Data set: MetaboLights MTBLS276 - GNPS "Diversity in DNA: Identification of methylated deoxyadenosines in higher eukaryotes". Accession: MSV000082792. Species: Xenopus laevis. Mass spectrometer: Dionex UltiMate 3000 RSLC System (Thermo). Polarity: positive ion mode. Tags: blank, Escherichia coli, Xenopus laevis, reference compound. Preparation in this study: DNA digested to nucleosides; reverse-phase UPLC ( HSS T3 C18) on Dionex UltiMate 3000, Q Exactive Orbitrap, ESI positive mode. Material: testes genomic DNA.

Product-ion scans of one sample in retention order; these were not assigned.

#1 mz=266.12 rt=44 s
productMz <- c(164.0495, 181.0761, 182.0602, 193.0761, 200.0764, 201.0806, 219.0917, 220.0756, 249.1023)
rel_int <- c(999, 188, 258, 92, 79, 124, 592, 197, 159)

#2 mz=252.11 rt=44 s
productMz <- c(59.0493, 104.0706, 120.1018, 122.0813, 132.1019, 134.0808, 142.0476, 146.0810, 148.0775, 148.9187, 204.1035, 207.9930, 233.0790, 233.9714)
rel_int <- c(289, 787, 461, 83, 999, 439, 229, 217, 250, 75, 354, 351, 84, 67)

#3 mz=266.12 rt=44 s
productMz <- c(104.0706, 144.0631, 164.0496, 181.0762, 182.0603, 193.0762, 200.0766, 201.0808, 219.0918, 220.0757, 249.1023)
rel_int <- c(41, 49, 999, 193, 243, 94, 90, 137, 610, 221, 149)

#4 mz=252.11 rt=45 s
productMz <- c(59.0492, 104.0705, 120.1020, 122.0811, 132.1017, 134.0810, 142.0474, 146.0810, 148.0773, 204.1039, 207.9925, 233.0786, 233.1299, 233.9714)
rel_int <- c(161, 999, 276, 161, 633, 363, 310, 300, 441, 394, 435, 148, 157, 173)

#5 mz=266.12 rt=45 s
productMz <- c(104.0704, 164.0496, 181.0762, 182.0602, 193.0762, 200.0766, 201.0807, 219.0918, 220.0757, 249.1022)
rel_int <- c(43, 999, 198, 235, 84, 104, 134, 562, 208, 150)

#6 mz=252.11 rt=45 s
productMz <- c(59.0493, 104.0705, 120.1017, 122.0815, 132.1018, 134.0809, 142.0474, 146.0809, 148.0775, 148.9187, 204.1035, 207.9918, 233.1301, 233.9716)
rel_int <- c(145, 999, 225, 110, 553, 234, 288, 255, 513, 130, 359, 341, 175, 154)

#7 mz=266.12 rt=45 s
productMz <- c(144.0629, 164.0496, 181.0761, 182.0603, 193.0761, 200.0766, 201.0807, 219.0918, 220.0756, 249.1022)
rel_int <- c(59, 999, 186, 221, 81, 106, 141, 606, 185, 148)

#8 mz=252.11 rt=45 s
productMz <- c(59.0495, 104.0705, 120.1017, 122.0810, 132.1017, 134.0812, 142.0474, 146.0814, 148.0774, 148.9187, 204.1032, 207.9923, 233.1306, 233.9719)
rel_int <- c(97, 999, 113, 60, 341, 164, 272, 162, 491, 157, 307, 311, 178, 145)

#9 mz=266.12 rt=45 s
productMz <- c(144.0629, 164.0496, 181.0761, 182.0602, 193.0763, 200.0765, 201.0806, 219.0917, 220.0758, 249.1022)
rel_int <- c(65, 999, 173, 225, 95, 105, 144, 555, 199, 139)

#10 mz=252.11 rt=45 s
productMz <- c(59.0494, 104.0705, 105.0740, 120.1016, 132.1018, 134.0813, 142.0475, 146.0808, 148.0773, 148.9184, 204.1035, 207.9918, 233.1301, 233.9714)
rel_int <- c(89, 999, 68, 139, 469, 260, 293, 143, 492, 177, 387, 386, 218, 180)

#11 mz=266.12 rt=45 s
productMz <- c(104.0705, 144.0629, 164.0495, 181.0761, 182.0602, 193.0761, 200.0765, 201.0806, 219.0917, 220.0756, 249.1021)
rel_int <- c(42, 82, 999, 182, 218, 80, 102, 147, 569, 197, 147)

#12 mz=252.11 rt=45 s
productMz <- c(56.0497, 59.0492, 104.0705, 120.1019, 132.1017, 134.0813, 142.0475, 146.0808, 148.0774, 148.9190, 204.1035, 207.9920, 233.1309, 233.9715)
rel_int <- c(106, 103, 999, 129, 284, 193, 283, 133, 503, 159, 340, 407, 133, 197)

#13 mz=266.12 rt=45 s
productMz <- c(104.0704, 144.0629, 164.0495, 181.0762, 182.0602, 193.0762, 200.0763, 201.0806, 219.0917, 220.0756, 249.1021)
rel_int <- c(41, 120, 999, 171, 199, 81, 112, 145, 580, 215, 151)

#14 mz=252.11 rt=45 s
productMz <- c(56.0496, 59.0492, 104.0705, 120.1018, 132.1020, 134.0808, 142.0474, 146.0811, 148.0774, 148.9186, 204.1037, 207.9919, 233.1314, 233.9707)
rel_int <- c(96, 97, 999, 102, 258, 190, 355, 166, 454, 164, 407, 442, 164, 194)

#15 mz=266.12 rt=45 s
productMz <- c(104.0705, 144.0630, 164.0495, 181.0761, 182.0602, 193.0760, 200.0765, 201.0804, 219.0917, 220.0757, 249.1023)
rel_int <- c(45, 152, 999, 180, 195, 87, 154, 166, 560, 206, 146)

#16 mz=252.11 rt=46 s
productMz <- c(56.0496, 59.0493, 104.0705, 122.0808, 132.1017, 134.0812, 142.0471, 146.0813, 148.0773, 148.9188, 204.1040, 207.9923, 233.1306, 233.9723)
rel_int <- c(128, 46, 999, 54, 133, 130, 328, 160, 405, 184, 441, 361, 148, 222)

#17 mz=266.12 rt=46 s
productMz <- c(104.0706, 144.0630, 164.0495, 181.0762, 182.0602, 193.0759, 200.0765, 201.0805, 218.0868, 219.0917, 220.0756, 249.1022)
rel_int <- c(41, 195, 999, 183, 223, 76, 159, 159, 42, 565, 212, 149)

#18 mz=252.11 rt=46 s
productMz <- c(56.0496, 79.0151, 104.0705, 105.0740, 132.1017, 134.0810, 142.0474, 146.0811, 148.0773, 148.9187, 204.1036, 207.9921, 233.1311, 233.9718)
rel_int <- c(100, 51, 999, 90, 125, 99, 334, 51, 473, 214, 357, 426, 171, 192)

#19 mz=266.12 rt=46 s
productMz <- c(104.0705, 144.0629, 164.0495, 181.0760, 182.0601, 193.0761, 200.0765, 201.0803, 218.0874, 219.0916, 220.0758, 249.1022)
rel_int <- c(49, 261, 999, 175, 226, 75, 175, 147, 41, 548, 210, 139)

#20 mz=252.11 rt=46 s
productMz <- c(56.0496, 104.0705, 122.0812, 132.1020, 134.0812, 142.0475, 146.0809, 148.0773, 148.9189, 166.9290, 204.1036, 207.9919, 233.1304, 233.9716)
rel_int <- c(107, 999, 48, 131, 134, 429, 131, 415, 211, 97, 385, 488, 163, 258)

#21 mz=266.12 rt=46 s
productMz <- c(104.0705, 144.0629, 164.0495, 181.0761, 182.0602, 193.0763, 200.0766, 201.0801, 218.0869, 219.0917, 220.0755, 249.1020)
rel_int <- c(40, 321, 999, 185, 239, 79, 186, 162, 52, 584, 190, 159)

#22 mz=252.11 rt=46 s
productMz <- c(56.0497, 79.0153, 104.0705, 132.1017, 134.0810, 142.0472, 146.0807, 148.0774, 148.9190, 149.0809, 204.1033, 207.9921, 233.1305, 233.9714)
rel_int <- c(90, 51, 999, 115, 108, 472, 130, 436, 244, 45, 450, 633, 205, 268)

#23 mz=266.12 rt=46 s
productMz <- c(104.0706, 144.0630, 164.0495, 181.0760, 182.0602, 193.0762, 200.0766, 201.0802, 218.0872, 219.0917, 220.0756, 249.1021)
rel_int <- c(47, 378, 999, 177, 214, 74, 199, 159, 56, 582, 202, 150)

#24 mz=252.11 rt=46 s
productMz <- c(56.0497, 79.0153, 104.0705, 132.1021, 134.0810, 142.0475, 146.0809, 148.0775, 148.9189, 203.9609, 204.1038, 207.9921, 233.1320, 233.9713)
rel_int <- c(126, 51, 999, 166, 141, 434, 161, 426, 287, 53, 357, 590, 174, 282)

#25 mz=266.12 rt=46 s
productMz <- c(144.0630, 164.0495, 181.0762, 182.0602, 193.0762, 200.0766, 201.0801, 218.0868, 219.0917, 220.0754, 249.1023)
rel_int <- c(323, 999, 184, 200, 77, 202, 169, 56, 556, 189, 121)

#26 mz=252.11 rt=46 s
productMz <- c(56.0496, 79.0153, 104.0705, 130.0669, 132.1015, 134.0811, 142.0473, 146.0810, 148.0775, 148.9187, 204.1041, 207.9921, 233.1300, 233.9718)
rel_int <- c(135, 132, 999, 57, 146, 169, 706, 166, 483, 364, 432, 697, 213, 406)

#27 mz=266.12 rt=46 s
productMz <- c(144.0630, 145.0665, 162.0613, 164.0495, 181.0761, 182.0601, 193.0763, 200.0766, 201.0800, 202.0753, 218.0872, 219.0917, 220.0755, 249.1024)
rel_int <- c(490, 44, 43, 999, 186, 209, 85, 210, 175, 47, 60, 542, 198, 131)

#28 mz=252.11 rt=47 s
productMz <- c(56.0496, 79.0153, 104.0705, 105.0736, 132.1015, 134.0806, 142.0473, 146.0808, 148.0773, 148.9187, 204.1037, 207.9921, 233.1304, 233.9713)
rel_int <- c(62, 96, 999, 98, 112, 120, 491, 122, 437, 290, 421, 802, 139, 320)

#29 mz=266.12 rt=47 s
productMz <- c(144.0630, 145.0661, 162.0610, 164.0496, 181.0762, 182.0603, 193.0760, 200.0766, 201.0799, 202.0755, 218.0872, 219.0916, 220.0755, 249.1024)
rel_int <- c(677, 70, 57, 999, 181, 231, 87, 279, 213, 55, 66, 608, 188, 157)

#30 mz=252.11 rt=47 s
productMz <- c(56.0497, 79.0152, 104.0705, 128.0704, 132.1021, 134.0803, 142.0474, 146.0812, 148.0773, 148.9187, 204.1038, 207.9919, 233.1312, 233.9707)
rel_int <- c(116, 159, 999, 58, 131, 61, 677, 154, 522, 353, 435, 809, 248, 367)

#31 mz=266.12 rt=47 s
productMz <- c(144.0629, 145.0668, 162.0610, 164.0495, 181.0761, 182.0601, 193.0764, 200.0765, 201.0800, 202.0752, 218.0871, 219.0917, 220.0754, 249.1020)
rel_int <- c(873, 79, 45, 999, 170, 224, 83, 260, 196, 49, 71, 563, 218, 125)

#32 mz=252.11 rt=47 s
productMz <- c(56.0499, 79.0152, 104.0705, 128.0705, 132.1020, 142.0474, 146.0810, 148.0775, 148.9187, 166.9294, 204.1037, 207.9921, 233.1302, 233.9709)
rel_int <- c(108, 144, 999, 62, 127, 869, 224, 390, 405, 127, 426, 885, 146, 543)

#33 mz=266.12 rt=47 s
productMz <- c(144.0630, 145.0667, 162.0612, 164.0495, 181.0760, 182.0602, 193.0764, 200.0766, 201.0798, 202.0756, 218.0873, 219.0916, 220.0754, 249.1021)
rel_int <- c(999, 86, 59, 881, 176, 221, 73, 282, 197, 40, 64, 534, 193, 141)

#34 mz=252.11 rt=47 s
productMz <- c(56.0496, 79.0151, 104.0705, 105.0737, 142.0473, 146.0807, 148.0775, 148.9188, 166.9291, 203.9602, 204.1034, 207.9920, 233.1301, 233.9712)
rel_int <- c(70, 181, 999, 65, 602, 194, 466, 328, 64, 66, 326, 759, 191, 416)

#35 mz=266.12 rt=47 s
productMz <- c(144.0630, 145.0667, 164.0495, 181.0758, 182.0602, 193.0766, 200.0766, 201.0795, 218.0868, 219.0917, 220.0752, 249.1022)
rel_int <- c(999, 96, 577, 104, 125, 45, 206, 118, 51, 316, 125, 74)

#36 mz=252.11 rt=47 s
productMz <- c(56.0497, 104.0706, 105.0738, 122.0813, 132.1021, 134.0814, 142.0471, 146.0809, 148.0773, 148.9189, 204.1044, 207.9922, 233.1302, 233.9713)
rel_int <- c(58, 999, 47, 50, 126, 75, 373, 168, 493, 168, 385, 479, 193, 214)

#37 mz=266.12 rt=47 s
productMz <- c(144.0630, 145.0667, 164.0495, 181.0760, 182.0602, 200.0766, 201.0797, 219.0916, 220.0752, 249.1022)
rel_int <- c(999, 86, 342, 67, 83, 116, 73, 201, 69, 52)

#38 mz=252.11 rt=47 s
productMz <- c(56.0498, 104.0705, 105.0739, 120.1017, 122.0810, 132.1017, 134.0811, 146.0812, 148.0773, 186.0932, 204.1037, 205.1072, 233.1302)
rel_int <- c(91, 999, 87, 88, 54, 253, 79, 54, 452, 70, 354, 61, 182)

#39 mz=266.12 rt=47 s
productMz <- c(144.0630, 145.0666, 164.0495, 181.0761, 182.0603, 200.0765, 201.0797, 219.0916, 220.0755, 249.1021)
rel_int <- c(999, 86, 321, 60, 84, 113, 70, 201, 86, 52)

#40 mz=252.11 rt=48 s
productMz <- c(56.0498, 104.0705, 105.0739, 120.1014, 132.1017, 134.0808, 146.0807, 148.0774, 186.0928, 204.1034, 205.1070, 233.1307)
rel_int <- c(134, 999, 113, 101, 224, 75, 71, 429, 83, 322, 53, 179)

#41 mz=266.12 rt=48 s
productMz <- c(144.0630, 145.0667, 164.0496, 181.0763, 182.0606, 200.0766, 201.0795, 219.0916, 220.0757)
rel_int <- c(999, 91, 214, 42, 53, 94, 47, 127, 53)

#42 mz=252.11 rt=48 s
productMz <- c(56.0495, 104.0705, 105.0737, 122.0812, 132.1016, 146.0809, 148.0775, 186.0929, 204.1037, 233.1304)
rel_int <- c(105, 999, 42, 42, 170, 120, 458, 46, 421, 161)

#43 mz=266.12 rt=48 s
productMz <- c(144.0630, 145.0665, 164.0495, 200.0766, 219.0917)
rel_int <- c(999, 93, 161, 61, 90)

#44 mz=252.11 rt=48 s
productMz <- c(56.0496, 104.0705, 120.1018, 128.0704, 132.1018, 134.0811, 146.0809, 148.0772, 204.1037, 233.1317)
rel_int <- c(145, 999, 87, 55, 212, 50, 253, 453, 434, 158)

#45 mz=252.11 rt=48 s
productMz <- c(54.9491, 56.0498, 60.9231, 84.0224, 104.0705, 120.1023, 122.0812, 128.0712, 132.1023, 134.0807, 146.0814, 148.0772, 204.1043, 233.1305)
rel_int <- c(44, 94, 44, 51, 999, 73, 84, 76, 119, 65, 333, 410, 428, 76)

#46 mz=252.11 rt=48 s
productMz <- c(104.0707, 122.0812, 128.0704, 132.1020, 139.8763, 146.0809, 148.0775, 204.1038, 233.1316)
rel_int <- c(999, 120, 193, 164, 102, 599, 464, 475, 128)

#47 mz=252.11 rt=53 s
productMz <- c(73.0098, 104.0707, 146.0820, 148.0777, 204.1039)
rel_int <- c(127, 999, 126, 481, 601)

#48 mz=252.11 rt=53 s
productMz <- c(104.0706, 116.9879, 146.0806, 148.0778, 204.1042, 233.1306)
rel_int <- c(999, 76, 106, 356, 157, 142)

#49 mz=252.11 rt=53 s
productMz <- c(104.0705, 119.9325, 148.0775, 204.1040, 228.7457, 233.1298)
rel_int <- c(999, 56, 313, 329, 74, 133)

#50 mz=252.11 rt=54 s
productMz <- c(104.0705, 146.0813, 148.0777, 173.9894, 204.1039, 224.0069, 233.1321)
rel_int <- c(999, 131, 481, 54, 568, 57, 94)

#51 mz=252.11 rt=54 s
productMz <- c(56.0497, 104.0705, 105.0743, 108.9020, 112.0563, 148.0775, 204.1034, 233.1303)
rel_int <- c(78, 999, 45, 43, 48, 423, 415, 220)

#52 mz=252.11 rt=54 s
productMz <- c(104.0705, 105.0738, 148.0774, 204.1037, 233.1299)
rel_int <- c(999, 46, 338, 341, 136)

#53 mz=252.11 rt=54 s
productMz <- c(56.0496, 104.0705, 105.0737, 148.0774, 204.1035, 205.1071, 233.1299)
rel_int <- c(48, 999, 89, 418, 421, 90, 196)

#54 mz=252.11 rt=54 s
productMz <- c(56.0496, 104.0705, 105.0737, 148.0775, 204.1040, 205.1067, 233.1300)
rel_int <- c(109, 999, 95, 495, 357, 44, 233)

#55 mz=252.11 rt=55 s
productMz <- c(56.0495, 104.0705, 105.0740, 148.0773, 186.0930, 204.1033, 205.1065, 233.1303)
rel_int <- c(82, 999, 66, 406, 64, 378, 74, 234)

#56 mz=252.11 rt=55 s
productMz <- c(56.0497, 104.0705, 105.0737, 148.0774, 186.0927, 204.1035, 205.1065, 233.1304)
rel_int <- c(98, 999, 64, 404, 53, 370, 46, 156)

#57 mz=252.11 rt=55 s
productMz <- c(56.0497, 104.0705, 105.0738, 148.0773, 186.0935, 204.1035, 205.1066, 233.1300)
rel_int <- c(106, 999, 74, 459, 63, 407, 61, 206)

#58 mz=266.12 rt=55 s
productMz <- c(144.0630, 145.0667, 182.0475, 249.0899)
rel_int <- c(999, 149, 47, 55)

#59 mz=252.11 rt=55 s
productMz <- c(56.0497, 104.0705, 105.0738, 148.0773, 186.0933, 204.1035, 205.1069, 233.1301)
rel_int <- c(106, 999, 67, 430, 68, 393, 45, 203)

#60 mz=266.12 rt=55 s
productMz <- c(104.0705, 144.0630, 249.0902)
rel_int <- c(46, 999, 126)

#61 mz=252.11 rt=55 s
productMz <- c(56.0498, 104.0705, 105.0740, 148.0774, 186.0930, 204.1037, 205.1066, 233.1299, 234.1336)
rel_int <- c(104, 999, 74, 487, 63, 436, 57, 194, 41)

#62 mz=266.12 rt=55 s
productMz <- c(104.0706, 122.0814, 144.0630, 145.0663, 164.0373, 220.0631, 249.0901)
rel_int <- c(41, 53, 999, 101, 54, 54, 170)

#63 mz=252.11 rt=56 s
productMz <- c(56.0498, 104.0705, 105.0738, 148.0774, 186.0934, 204.1035, 205.1068, 233.1300)
rel_int <- c(113, 999, 59, 426, 65, 438, 51, 191)

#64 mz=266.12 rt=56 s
productMz <- c(104.0707, 122.0814, 132.0652, 144.0630, 145.0669, 182.0487, 249.0891)
rel_int <- c(46, 51, 43, 999, 89, 43, 155)

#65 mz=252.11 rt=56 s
productMz <- c(56.0498, 104.0705, 105.0738, 148.0773, 186.0929, 204.1035, 205.1067, 233.1299)
rel_int <- c(112, 999, 88, 436, 72, 399, 58, 195)

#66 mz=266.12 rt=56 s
productMz <- c(104.0704, 122.0810, 132.0656, 144.0629, 145.0662, 164.0374, 249.0909)
rel_int <- c(52, 53, 43, 999, 118, 87, 235)

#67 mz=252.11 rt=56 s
productMz <- c(56.0498, 104.0705, 105.0738, 148.0774, 186.0928, 204.1035, 205.1071, 233.1299)
rel_int <- c(123, 999, 72, 455, 73, 400, 50, 211)

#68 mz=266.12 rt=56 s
productMz <- c(104.0704, 122.0809, 132.0655, 134.0809, 144.0630, 145.0663, 164.0375, 249.0896)
rel_int <- c(110, 46, 42, 41, 999, 114, 99, 208)

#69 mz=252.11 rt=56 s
productMz <- c(56.0498, 104.0705, 105.0738, 148.0773, 186.0929, 204.1035, 205.1068, 233.1300)
rel_int <- c(111, 999, 81, 482, 74, 439, 55, 201)

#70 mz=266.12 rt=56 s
productMz <- c(104.0704, 122.0812, 132.0654, 134.0811, 144.0630, 145.0663, 164.0370, 249.0903)
rel_int <- c(93, 88, 88, 46, 999, 95, 122, 226)

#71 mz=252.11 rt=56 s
productMz <- c(56.0497, 104.0705, 105.0737, 148.0773, 186.0930, 204.1035, 205.1074, 233.1299)
rel_int <- c(113, 999, 70, 504, 80, 407, 52, 205)

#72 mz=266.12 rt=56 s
productMz <- c(104.0704, 122.0811, 132.0655, 134.0811, 144.0630, 145.0665, 164.0367, 182.0477, 220.0623, 249.0896)
rel_int <- c(114, 76, 131, 101, 999, 78, 120, 81, 72, 261)

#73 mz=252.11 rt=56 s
productMz <- c(56.0498, 104.0705, 105.0738, 148.0774, 186.0930, 204.1036, 205.1071, 233.1300)
rel_int <- c(110, 999, 89, 438, 75, 409, 51, 197)

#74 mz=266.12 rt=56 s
productMz <- c(104.0703, 118.0861, 122.0816, 132.0653, 134.0807, 144.0630, 145.0667, 164.0373, 182.0477, 249.0902)
rel_int <- c(177, 100, 146, 85, 85, 999, 40, 110, 94, 300)

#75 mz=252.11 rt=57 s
productMz <- c(56.0498, 104.0705, 105.0739, 148.0773, 186.0930, 204.1036, 205.1072, 233.1300)
rel_int <- c(109, 999, 82, 471, 66, 416, 69, 198)

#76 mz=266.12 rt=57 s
productMz <- c(104.0703, 118.0861, 122.0811, 132.0658, 134.0811, 144.0630, 145.0666, 164.0373, 182.0477, 204.1040, 220.0634, 249.0896)
rel_int <- c(137, 140, 186, 99, 102, 999, 110, 130, 100, 41, 134, 292)

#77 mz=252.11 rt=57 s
productMz <- c(56.0498, 104.0705, 105.0738, 148.0773, 186.0929, 204.1036, 205.1071, 233.1299)
rel_int <- c(114, 999, 75, 435, 76, 396, 58, 186)

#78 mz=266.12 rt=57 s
productMz <- c(104.0704, 118.0860, 122.0810, 132.0655, 134.0808, 144.0630, 145.0662, 164.0375, 182.0485, 204.1036, 249.0895)
rel_int <- c(155, 145, 188, 144, 152, 999, 102, 117, 102, 48, 373)

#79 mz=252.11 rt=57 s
productMz <- c(56.0498, 104.0705, 105.0739, 130.0667, 148.0774, 186.0930, 204.1036, 205.1071, 233.1300)
rel_int <- c(96, 999, 76, 41, 463, 85, 406, 55, 186)

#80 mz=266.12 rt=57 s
productMz <- c(104.0705, 118.0864, 122.0811, 132.0655, 134.0807, 144.0629, 162.0934, 164.0371, 182.0471, 220.0634, 248.1114, 249.0896)
rel_int <- c(207, 258, 294, 152, 219, 999, 44, 151, 57, 120, 59, 420)

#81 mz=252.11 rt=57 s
productMz <- c(56.0497, 104.0705, 105.0739, 148.0773, 186.0929, 204.1036, 205.1071, 233.1299)
rel_int <- c(105, 999, 69, 430, 78, 391, 49, 194)

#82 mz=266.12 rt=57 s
productMz <- c(104.0706, 118.0864, 122.0811, 132.0653, 134.0813, 144.0632, 145.0665, 146.0813, 148.0777, 162.0931, 164.0374, 182.0479, 220.0635, 249.0902)
rel_int <- c(257, 189, 199, 149, 172, 999, 91, 92, 93, 113, 122, 96, 104, 308)

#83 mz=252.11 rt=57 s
productMz <- c(56.0498, 104.0705, 105.0739, 148.0774, 186.0931, 204.1036, 205.1069, 233.1300)
rel_int <- c(115, 999, 85, 467, 71, 418, 56, 193)

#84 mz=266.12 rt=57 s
productMz <- c(104.0705, 118.0862, 122.0810, 132.0653, 134.0812, 144.0630, 145.0666, 148.0780, 162.0926, 164.0371, 182.0478, 204.1033, 220.0639, 249.0894)
rel_int <- c(160, 158, 390, 139, 142, 999, 113, 90, 164, 127, 129, 89, 133, 413)

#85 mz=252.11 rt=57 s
productMz <- c(56.0498, 104.0705, 105.0738, 130.0667, 148.0774, 186.0930, 204.1036, 205.1074, 233.1300)
rel_int <- c(105, 999, 84, 40, 475, 78, 412, 59, 193)

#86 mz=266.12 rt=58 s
productMz <- c(104.0705, 118.0861, 122.0812, 132.0650, 134.0812, 144.0630, 145.0668, 146.0813, 162.0928, 164.0370, 164.0492, 182.0479, 220.0645, 249.0898)
rel_int <- c(253, 162, 331, 148, 134, 999, 114, 114, 305, 136, 51, 123, 121, 517)

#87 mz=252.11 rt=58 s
productMz <- c(56.0498, 104.0705, 105.0739, 148.0774, 186.0928, 204.1036, 205.1071, 233.1300)
rel_int <- c(122, 999, 83, 470, 83, 385, 64, 191)

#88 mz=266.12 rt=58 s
productMz <- c(104.0704, 118.0861, 122.0811, 132.0649, 134.0810, 144.0631, 145.0665, 146.0808, 162.0930, 164.0374, 164.0503, 182.0483, 220.0638, 249.0896)
rel_int <- c(306, 180, 475, 189, 191, 999, 88, 214, 580, 165, 85, 122, 88, 377)

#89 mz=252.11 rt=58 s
productMz <- c(56.0497, 104.0705, 105.0738, 148.0773, 186.0928, 204.1035, 205.1068, 233.1299)
rel_int <- c(110, 999, 84, 474, 81, 393, 52, 206)

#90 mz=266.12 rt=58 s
productMz <- c(104.0705, 118.0863, 122.0811, 132.0654, 134.0808, 144.0630, 146.0810, 148.0776, 162.0929, 164.0392, 164.0498, 204.1049, 220.0637, 249.0896)
rel_int <- c(266, 172, 482, 134, 180, 999, 185, 101, 942, 135, 132, 89, 99, 310)

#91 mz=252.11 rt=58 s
productMz <- c(56.0498, 104.0705, 105.0738, 148.0774, 186.0930, 204.1036, 205.1070, 233.1300)
rel_int <- c(113, 999, 73, 470, 90, 404, 50, 182)
